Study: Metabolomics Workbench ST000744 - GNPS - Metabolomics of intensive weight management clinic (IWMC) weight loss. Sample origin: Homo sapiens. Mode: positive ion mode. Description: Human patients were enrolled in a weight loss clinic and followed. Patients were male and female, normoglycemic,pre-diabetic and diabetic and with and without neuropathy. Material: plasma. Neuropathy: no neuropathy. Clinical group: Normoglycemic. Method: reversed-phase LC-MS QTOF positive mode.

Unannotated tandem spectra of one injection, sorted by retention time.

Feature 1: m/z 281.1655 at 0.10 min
151.0278;1000 | 150.0265;820 | 149.0230;545 | 281.1645;257 | 207.0928;200 | 206.0879;78 | 205.0854;40 | 121.0295;32 | 123.0336;31 | 122.0305;30

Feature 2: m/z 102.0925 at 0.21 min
60.0454;1000 | 102.0888;811 | 60.0817;173

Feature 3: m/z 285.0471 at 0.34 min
179.0348;1000 | 177.0397;562 | 71.0377;210 | 267.1773;124 | 73.0352;111 | 88.0608;110 | 243.1095;104 | 197.0999;93 | 142.0838;79 | 268.1460;78 | 141.0655;68 | 285.0447;64 | 90.0591;63 | 267.1248;62 | 229.0913;57 | 226.1288;57 | 124.0375;53 | 267.1035;47 | 243.1219;44 | 228.0846;43 | 283.0371;32 | 124.0563;32 | 268.1205;31 | 116.9563;31 | 119.0791;21

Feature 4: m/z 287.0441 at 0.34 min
179.0406;1000 | 181.0373;406 | 203.1382;320 | 71.0405;313 | 88.0664;251 | 269.1339;227 | 90.0592;213 | 241.0999;161 | 73.0362;160 | 245.1474;131 | 270.2179;128 | 116.0699;112 | 252.2036;110 | 197.9612;97 | 163.0729;88 | 127.9347;88 | 269.0829;85 | 144.9635;83 | 245.1405;81 | 245.1581;81 | 227.1162;78 | 223.1349;77 | 205.0500;74 | 177.0333;69 | 169.0649;67 | 270.1641;57 | 252.1677;55 | 108.9830;54 | 242.1454;54 | 105.0988;53 | 144.1015;41 | 88.0585;32 | 81.0714;31 | 270.2789;28 | 269.0927;28 | 234.0407;26

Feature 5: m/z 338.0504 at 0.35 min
177.0424;1000 | 179.0404;960 | 285.0486;280 | 71.0372;164 | 88.0638;148 | 232.0439;126 | 283.0514;116 | 338.0530;92 | 230.0480;68 | 196.0654;41 | 194.0678;38 | 105.0903;36 | 124.0397;34 | 73.0337;32 | 287.0326;27 | 90.0608;27 | 336.0646;26 | 143.0600;26 | 141.0666;23 | 126.0364;22 | 320.1472;21

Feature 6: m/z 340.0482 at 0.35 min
179.0399;1000 | 177.0425;356 | 181.0376;342 | 287.0467;178 | 88.0642;133 | 71.0382;113 | 340.0524;107 | 232.0426;94 | 285.0450;79 | 90.0611;72 | 73.0359;58 | 196.0661;52 | 338.0486;50 | 105.0896;40 | 234.0368;36 | 143.0630;35 | 124.0396;33 | 234.0466;32 | 305.1364;32 | 157.1230;27 | 323.1504;24 | 323.2115;21

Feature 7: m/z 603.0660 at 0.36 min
585.1891;1000 | 427.2267;702 | 559.2371;629 | 389.3376;408 | 198.0878;374 | 300.1428;351 | 308.8341;311 | 585.2481;286 | 567.1053;281 | 525.9175;271 | 523.3732;270 | 417.3681;241 | 415.3866;241 | 387.8574;233 | 269.1265;218 | 586.2053;214 | 586.2360;214 | 310.3204;208 | 303.1339;206 | 112.8966;188 | 414.3617;180 | 413.1788;180 | 362.8336;169 | 315.1313;157 | 309.8295;156 | 309.3130;156 | 299.1411;153 | 285.1261;150 | 586.2617;143 | 520.6000;135 | 468.3610;128 | 416.3249;120 | 412.7443;120 | 389.8307;117 | 336.8233;108

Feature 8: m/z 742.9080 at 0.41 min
742.9053;1000 | 562.9300;451 | 292.8743;434 | 316.9193;344 | 300.9459;337 | 480.9236;300 | 546.7896;299 | 644.7662;279 | 562.7607;271 | 578.9007;258 | 464.7866;254 | 464.9533;250 | 448.8125;178 | 644.9352;164 | 136.9391;149 | 218.9416;148 | 308.8485;132 | 398.9211;122 | 234.9175;108 | 488.8273;103 | 382.9463;98 | 332.8939;97 | 472.8595;96 | 112.8957;83 | 284.9724;82 | 268.8288;73 | 660.9031;73 | 496.8990;71 | 586.8018;51 | 546.9558;50 | 570.8356;46 | 284.8047;43 | 294.8732;36 | 414.8889;33 | 366.8106;31 | 210.8722;31

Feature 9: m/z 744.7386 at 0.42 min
744.7422;1000 | 548.7857;328 | 646.7623;302 | 292.8758;302 | 564.7602;281 | 466.7820;279 | 294.8718;227 | 564.9178;135 | 316.9230;131 | 308.8510;99 | 310.8493;97 | 234.9187;95 | 450.8106;95 | 300.9469;89 | 286.8034;88 | 572.8309;88 | 580.9008;85 | 270.8300;83 | 136.9400;81 | 332.8932;78 | 318.9186;77 | 482.9294;68 | 218.9420;66 | 112.8958;65 | 472.8542;63 | 464.7861;62 | 588.7872;46 | 646.9410;46 | 548.9487;43 | 474.8595;43 | 490.8142;41 | 302.9526;40 | 562.7516;37 | 368.8636;36 | 268.8363;36 | 546.7764;36

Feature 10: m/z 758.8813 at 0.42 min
758.8828;1000 | 578.9005;544 | 316.9193;457 | 480.9248;383 | 660.9089;280 | 300.9457;234 | 562.9292;221 | 496.8998;199 | 398.9225;166 | 218.9427;158 | 562.7665;158 | 594.8785;143 | 234.9157;123 | 464.7841;115 | 292.8745;106 | 660.7408;103 | 136.9393;100 | 332.8955;98 | 308.8481;96 | 578.7338;86 | 414.8941;74 | 464.9533;63 | 382.9487;62 | 488.8339;49 | 284.8045;45 | 480.7578;34 | 284.9700;30 | 112.8948;28 | 512.8703;27 | 586.8022;27 | 268.8306;24 | 699.1056;23 | 382.7811;21 | 406.8269;21 | 676.8851;20 | 310.8532;19

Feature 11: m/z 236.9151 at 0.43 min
138.9391;1000 | 136.9408;545 | 236.9152;439 | 176.8745;22

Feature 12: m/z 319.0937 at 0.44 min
319.0964;1000 | 138.9385;664 | 136.9399;426 | 220.9418;381 | 236.9141;236 | 218.9422;186 | 274.9104;47 | 234.9175;43 | 220.9031;39 | 94.9314;19 | 122.9255;19

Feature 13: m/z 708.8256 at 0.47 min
425.1373;1000 | 610.8513;838 | 512.8712;671 | 332.8947;596 | 316.9202;480 | 708.8169;432 | 234.9145;382 | 414.9008;273 | 176.8751;247 | 136.9412;192 | 512.7785;179 | 426.1445;170 | 429.1301;139 | 610.9113;136 | 610.7770;128 | 294.8669;128 | 648.7155;124 | 323.1200;121 | 452.7924;117 | 610.9463;90 | 430.8895;89 | 512.9379;83 | 453.1697;78 | 648.6655;78 | 427.1428;76 | 114.8932;74 | 610.7410;73 | 218.9455;72 | 528.8495;70 | 691.1363;64 | 676.7886;63 | 414.8775;62 | 576.8270;59 | 430.8647;57

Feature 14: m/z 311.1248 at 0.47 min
311.1276;1000 | 114.8931;175 | 209.1152;96 | 112.8959;78 | 212.8709;78 | 237.1104;70 | 136.9405;56 | 255.1234;35 | 251.1281;35 | 138.9407;32 | 94.9299;30 | 262.1033;30 | 176.8719;28 | 266.8426;25 | 212.9689;22 | 153.0574;21 | 293.1830;21 | 293.2214;19 | 135.0788;16 | 294.2031;15 | 187.0563;14 | 229.0695;13 | 210.8699;13 | 234.9183;13 | 251.1719;12 | 212.9841;12 | 212.8437;11 | 59.0610;11 | 109.0449;9 | 293.2597;8 | 85.0269;7 | 247.0891;7 | 107.0894;7 | 236.8947;7 | 236.9214;7 | 229.0496;7

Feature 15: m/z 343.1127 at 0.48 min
343.1145;1000 | 302.1440;171 | 245.0250;129 | 261.1144;112 | 213.0540;69 | 268.8381;69 | 245.1160;65 | 112.8969;60 | 178.8689;53 | 260.9231;45 | 136.9411;42 | 176.8762;35 | 162.8989;33 | 96.9239;23 | 301.1285;23 | 283.0463;22 | 180.0563;21 | 245.0509;20 | 153.0274;19 | 260.9366;18 | 243.0197;17 | 325.2047;16 | 244.9447;15 | 283.0724;15 | 59.0634;15 | 178.8836;14 | 260.7527;14 | 160.9068;14 | 244.9631;14 | 326.2376;12 | 178.9516;12 | 297.1653;11 | 163.1489;11 | 269.0812;11 | 261.0250;11 | 261.0729;11

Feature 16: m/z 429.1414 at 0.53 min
429.1378;1000 | 369.0010;179 | 412.1728;31 | 331.0827;21 | 105.0693;17 | 331.1335;13 | 347.1464;13 | 368.8601;12 | 392.9788;12 | 133.0627;12 | 390.9852;10 | 112.8947;10 | 346.9770;9 | 119.0869;9 | 114.8896;7 | 360.9603;6 | 347.1062;6 | 347.1982;6 | 330.9415;6 | 293.1934;6 | 270.8654;6 | 411.2878;5 | 394.2919;5

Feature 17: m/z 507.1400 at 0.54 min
425.1357;1000 | 507.1365;115 | 409.1626;42

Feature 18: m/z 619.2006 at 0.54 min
619.1970;1000 | 453.1650;347 | 455.1653;154 | 425.1352;88 | 575.2016;77 | 409.1550;60 | 575.2208;55 | 351.0657;46 | 454.1736;44 | 351.0843;42 | 233.0771;41 | 427.1354;37 | 341.1313;37 | 557.1766;32 | 583.2666;29 | 581.2806;25 | 426.1401;24 | 617.2393;20 | 557.1371;19 | 602.4142;19 | 475.1477;17 | 204.1415;16 | 307.0802;16 | 299.1386;14 | 341.1576;13 | 601.2584;11 | 601.4290;11 | 583.0906;11 | 559.0933;11 | 425.1629;10 | 469.1620;10 | 463.0910;10 | 205.1635;10 | 423.1342;9 | 421.2056;9 | 381.1455;9

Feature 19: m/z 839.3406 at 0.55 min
453.1649;1000 | 425.1344;480 | 839.3361;126

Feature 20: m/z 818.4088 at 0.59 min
415.2115;1000 | 432.2381;598 | 818.4126;376 | 387.1800;263 | 404.2074;190 | 119.0849;85 | 281.1378;54 | 135.0795;21

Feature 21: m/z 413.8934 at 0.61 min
397.0682;1000 | 135.0831;875 | 119.0848;860 | 263.1303;814 | 397.1994;643 | 379.2502;559 | 209.0765;518 | 361.2147;409 | 88.1130;269 | 267.1176;234 | 267.1338;234 | 261.1148;232 | 134.0717;83

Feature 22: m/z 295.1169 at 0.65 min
133.0645;1000 | 295.1190;742 | 277.2149;394 | 277.1032;109 | 105.0714;82 | 149.0213;78 | 162.0984;53 | 249.2211;49 | 127.0360;45 | 97.0266;41 | 241.1998;41 | 199.0375;40 | 136.9398;38 | 151.0771;36 | 161.0984;34 | 277.1783;31 | 165.1271;27 | 121.1056;27 | 179.1427;26 | 278.1826;26 | 135.1162;25 | 221.1145;24 | 231.2163;24 | 149.1325;23 | 259.1998;22 | 222.1455;21 | 119.0900;21 | 107.0885;20 | 133.1002;20

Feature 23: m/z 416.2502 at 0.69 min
119.0856;1000 | 120.0890;684 | 135.0804;139 | 136.0838;84 | 282.1421;57 | 281.1380;36 | 398.2036;36 | 133.0648;32 | 107.0860;31 | 296.1201;28 | 91.0550;27 | 117.0698;21

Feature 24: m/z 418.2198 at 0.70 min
418.2208;1000 | 119.0852;394 | 120.0890;380 | 121.0928;109 | 135.0802;49 | 136.0821;36 | 133.0645;21 | 283.1432;20 | 137.0859;17 | 122.0957;16 | 284.1439;16 | 107.0865;14 | 400.2101;14 | 91.0555;14 | 134.0683;10 | 108.0884;10 | 298.1270;9 | 117.0681;9

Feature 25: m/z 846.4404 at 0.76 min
415.2104;1000 | 432.2372;349 | 846.4418;163 | 119.0854;101 | 281.1380;85 | 135.0798;32 | 397.2001;25 | 295.1155;22

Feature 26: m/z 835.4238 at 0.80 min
421.2194;1000 | 835.4161;697 | 437.1936;136 | 453.1696;33 | 420.2142;33 | 287.1473;26

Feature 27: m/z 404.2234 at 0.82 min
387.1918;1000 | 331.1299;487 | 175.0145;106 | 275.0690;53 | 105.0705;52 | 121.0631;37 | 231.0768;30 | 267.1218;22

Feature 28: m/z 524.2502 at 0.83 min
451.1625;1000 | 395.1022;128 | 387.1928;74 | 331.1334;72 | 507.2308;67 | 507.3679;65 | 433.1520;64 | 489.3611;57 | 223.1675;55 | 377.0941;40 | 249.1862;37 | 471.3492;31 | 267.1977;25

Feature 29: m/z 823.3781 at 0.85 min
437.1931;1000 | 823.3776;896 | 409.1687;488 | 453.1670;279 | 455.1708;253 | 438.2001;136 | 454.1753;122 | 408.1849;104 | 439.2002;90 | 407.1813;62 | 415.2200;25

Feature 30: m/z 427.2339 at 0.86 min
427.2333;1000 | 59.0631;202 | 410.3192;55 | 119.0872;24 | 391.3140;24 | 409.3159;23 | 373.3070;14 | 284.1788;12 | 363.3220;12 | 391.3425;12 | 409.3423;11 | 344.9933;9 | 363.3360;8 | 381.3309;7 | 367.2226;7 | 364.2885;7 | 409.3308;6

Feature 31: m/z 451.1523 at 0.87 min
451.1538;1000 | 434.1794;189 | 395.1012;98 | 331.1316;94 | 377.0915;60 | 433.1553;59 | 119.0852;39 | 120.0909;33 | 433.3745;28 | 415.3645;22 | 175.0165;16 | 387.1906;15 | 433.2825;12 | 415.3236;12 | 303.1177;12 | 391.1537;10 | 433.2078;10 | 433.3206;10 | 416.2907;10 | 405.3570;10 | 405.3683;10 | 397.3155;9 | 391.1833;9 | 165.0386;9 | 433.3420;9 | 416.3219;9 | 387.1758;8 | 313.1241;8 | 387.3277;7 | 165.0236;7 | 135.0823;7 | 339.0517;7 | 293.2085;6 | 136.0839;6 | 397.2944;6 | 175.0295;6

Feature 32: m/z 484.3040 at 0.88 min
484.3051;1000 | 431.3504;495 | 467.3758;392 | 449.3601;322 | 88.1133;308 | 403.3558;258 | 413.3412;255 | 389.3446;71 | 395.3289;26 | 371.3228;20 | 449.3153;19 | 385.3446;17 | 319.2657;16 | 291.2319;15 | 287.2364;14 | 467.2372;13 | 245.2260;13 | 305.2110;12 | 305.2562;12 | 88.0785;12 | 299.2354;12 | 387.3366;12 | 261.2141;11 | 466.3593;11 | 175.1466;11 | 161.1288;10 | 317.2513;10

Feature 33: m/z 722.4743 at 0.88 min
722.4771;1000 | 713.9612;67 | 437.1900;41 | 133.0857;27 | 247.2046;19 | 309.2014;18 | 438.2094;15 | 291.2309;15 | 177.1147;14 | 273.2199;13 | 230.2433;13 | 453.1605;12 | 437.2126;9 | 89.0615;9 | 705.4780;9 | 308.2190;9 | 335.2476;8 | 555.3912;8 | 714.4582;8 | 308.1316;8 | 307.1685;8 | 432.2521;7 | 299.1877;7 | 87.0443;6 | 705.5150;6 | 650.8799;6 | 564.3764;5 | 131.0679;5 | 165.0894;5 | 147.0785;5

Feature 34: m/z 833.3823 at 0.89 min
419.1810;1000 | 833.3907;394 | 437.1915;280 | 435.1611;99 | 825.0308;97 | 133.0884;32 | 824.5292;32 | 773.4083;27 | 824.5518;25 | 418.2236;24

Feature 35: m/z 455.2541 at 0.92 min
455.2516;1000 | 59.0625;430 | 438.2350;92 | 119.0851;43 | 120.0880;21 | 453.7187;21

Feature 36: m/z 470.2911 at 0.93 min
470.2945;1000 | 453.3454;917 | 435.3463;305 | 389.3427;267 | 327.2011;266 | 417.3357;249 | 74.0975;122 | 133.0855;104 | 399.3216;85 | 89.0606;75 | 177.1111;72 | 407.3486;55 | 416.3644;50 | 88.1135;47 | 215.2017;44 | 184.0716;44 | 102.1287;43 | 259.2312;41 | 393.3408;41 | 185.0753;35 | 319.2627;31 | 281.2154;31 | 452.3311;29 | 186.0771;28 | 429.1476;27 | 319.1454;26 | 171.1743;25 | 391.3600;25 | 371.3276;24 | 452.3040;23 | 434.3815;21 | 305.2458;20 | 435.2590;20 | 119.0848;20 | 375.3217;20 | 453.1624;19

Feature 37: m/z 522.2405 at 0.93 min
449.1487;1000 | 393.0858;345 | 522.2415;310 | 505.2178;267 | 337.0243;90 | 260.9918;40 | 385.1625;39 | 105.0701;28 | 265.1079;23

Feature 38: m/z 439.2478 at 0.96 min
119.0855;1000 | 261.1103;511 | 133.0626;179 | 421.3349;169 | 403.3221;121 | 385.3119;86 | 305.1736;63 | 319.1548;49 | 263.1321;49 | 357.3024;47 | 375.3252;40 | 321.2562;35 | 111.0489;35 | 129.0556;35 | 113.0623;31 | 91.0520;30 | 83.0508;29 | 305.2459;29 | 135.0780;29 | 177.0965;26 | 103.0521;25 | 219.1723;25 | 305.1290;24 | 291.2260;21 | 67.0553;20

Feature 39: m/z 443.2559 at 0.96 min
443.2546;1000 | 59.0626;293 | 389.3393;117 | 407.3433;50 | 425.3603;46 | 119.0840;30 | 135.0801;13 | 147.1189;13 | 398.1989;12 | 390.2627;12 | 408.3182;9 | 408.3615;9 | 263.1225;8 | 139.1102;6 | 101.1070;6

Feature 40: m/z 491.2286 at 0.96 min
491.2305;1000 | 59.0626;121 | 473.3657;90 | 437.3442;69 | 455.3420;51 | 432.2231;49 | 403.3523;34 | 474.3615;27 | 409.1651;23 | 431.2402;18 | 377.2717;18 | 423.1514;16 | 489.7052;13 | 413.3274;12 | 286.2419;11 | 104.1093;11 | 409.1443;10 | 385.3577;9 | 329.2539;9 | 456.3168;8 | 432.2533;8 | 431.3455;8 | 431.1142;8 | 431.2775;8 | 413.3532;8 | 239.1723;7 | 317.2338;7 | 119.0851;6 | 431.3610;6 | 403.3806;6 | 367.2615;5 | 359.2540;5 | 357.2744;5 | 187.1122;5
